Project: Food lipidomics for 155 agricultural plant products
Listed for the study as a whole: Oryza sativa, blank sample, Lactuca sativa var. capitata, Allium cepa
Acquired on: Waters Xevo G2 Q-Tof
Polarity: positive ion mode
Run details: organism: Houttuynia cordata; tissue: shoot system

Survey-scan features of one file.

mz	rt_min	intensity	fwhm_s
1062.902	9.94	4.4e2	6
1088.943	9.94	3.3e2	5
1025.934	9.96	1.2e3	9
169.133	9.96	8.8e2	10
989.866	9.96	4.5e2	5
1075.931	9.96	4.4e2	5
183.152	9.96	3.7e2	8
861.776	9.97	1.6e3	7
1029.952	9.97	7.4e2	3
362.309	9.97	6.0e2	5
129.104	9.97	5.4e2	7
169.135	9.99	8.0e2	13
825.701	9.99	5.8e2	6
207.159	9.99	4.9e2	5
1036.878	9.99	4.5e2	8
1050.922	9.99	3.8e2	5
569.483	9.99	3.6e2	5
1177.041	10.00	8.3e2	7
1005.818	10.00	4.7e2	6
1061.895	10.00	4.7e2	3
1096.003	10.00	4.5e2	6
920.842	10.00	3.5e2	3
758.568	10.00	3.0e2	7
1178.020	10.01	1.0e3	7
1178.039	10.02	1.0e3	6
375.322	10.02	6.1e2	6
183.147	10.02	5.6e2	8
884.869	10.02	3.8e2	3
417.376	10.02	3.6e2	4
156.140	10.02	2.8e2	5
139.123	10.03	5.8e2	10
884.844	10.03	4.8e2	5
921.856	10.03	3.8e2	6
1021.844	10.03	2.7e2	3
1047.906	10.04	5.5e2	5
569.497	10.04	4.8e2	2
1190.978	10.04	4.2e2	2
536.427	10.04	4.0e2	2
155.116	10.04	3.8e2	4
427.372	10.05	5.1e2	4
